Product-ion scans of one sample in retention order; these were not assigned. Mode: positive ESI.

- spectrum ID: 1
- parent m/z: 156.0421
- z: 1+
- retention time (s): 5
Ion m/z;I
55.935;27
72.938;833
73.938;55
74.097;185
74.938;24
90.948;303
91.949;23
108.958;102
113.964;983
114.965;96
115.964;135
130.063;128
131.974;671
132.958;41
132.977;69
133.974;53
156.042;999
$$$$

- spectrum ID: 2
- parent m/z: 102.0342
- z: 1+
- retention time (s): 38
Ion m/z;I
56.966;192
60.958;44
60.987;32
71.953;25
74.097;43
78.998;107
79.019;21
84.960;388
97.008;999
$$$$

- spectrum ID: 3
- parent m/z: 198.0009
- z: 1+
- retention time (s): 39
Ion m/z;I
50.668;40
50.754;46
62.284;45
75.481;50
146.314;62
156.975;70
174.985;999
198.001;333
$$$$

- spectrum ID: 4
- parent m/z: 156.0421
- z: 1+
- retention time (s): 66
Ion m/z;I
72.938;539
73.938;43
74.097;163
74.938;21
90.948;211
108.959;62
113.964;689
114.966;57
115.964;96
130.063;137
131.974;427
132.975;50
133.974;48
156.042;999
$$$$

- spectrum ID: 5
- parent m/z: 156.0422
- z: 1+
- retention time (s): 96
Ion m/z;I
55.935;25
56.966;37
72.938;609
73.938;27
74.097;190
74.938;51
90.948;245
108.959;79
113.964;964
114.966;88
115.964;183
130.063;95
131.974;633
132.959;34
132.976;70
133.974;72
156.042;999
$$$$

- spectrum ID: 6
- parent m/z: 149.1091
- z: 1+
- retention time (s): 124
Ion m/z;I
61.908;36
67.936;120
72.938;64
86.046;41
87.070;50
90.904;71
121.028;129
121.065;58
122.020;115
125.961;92
126.972;79
130.030;47
130.967;72
140.951;89
144.982;81
149.109;999
$$$$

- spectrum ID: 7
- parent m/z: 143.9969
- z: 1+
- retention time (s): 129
Ion m/z;I
56.965;56
60.958;30
62.930;54
72.081;38
79.018;240
84.960;580
88.024;217
93.037;38
95.016;48
97.008;128
98.096;21
100.113;26
102.971;155
103.956;35
120.024;138
120.965;46
120.981;71
121.966;361
122.019;999
134.012;42
140.029;27
$$$$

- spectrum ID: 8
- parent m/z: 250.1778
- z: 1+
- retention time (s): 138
Ion m/z;I
50.942;54
67.072;61
95.086;86
188.890;65
201.998;66
250.178;999
$$$$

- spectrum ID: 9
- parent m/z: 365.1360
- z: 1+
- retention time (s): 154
Ion m/z;I
71.059;24
185.042;107
203.052;284
243.098;33
365.136;999
$$$$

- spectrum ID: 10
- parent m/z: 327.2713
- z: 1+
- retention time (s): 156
Ion m/z;I
56.058;43
77.006;61
81.886;60
95.016;999
113.026;55
125.169;53
310.307;130
$$$$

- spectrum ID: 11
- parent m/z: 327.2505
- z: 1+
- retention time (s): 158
Ion m/z;I
54.076;32
69.071;35
77.006;146
81.071;39
95.016;999
97.101;36
113.027;56
276.858;34
294.920;39
300.899;35
310.309;77
327.246;717
$$$$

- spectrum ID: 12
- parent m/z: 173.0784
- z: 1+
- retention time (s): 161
Ion m/z;I
90.044;58
92.957;58
100.113;76
149.940;178
166.086;52
169.035;142
173.079;999
$$$$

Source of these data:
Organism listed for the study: Rattus norvegicus
Mass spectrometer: Q Exactive
This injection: method: wash method
Project: ONR Primary - Stool and Plasma
Tags: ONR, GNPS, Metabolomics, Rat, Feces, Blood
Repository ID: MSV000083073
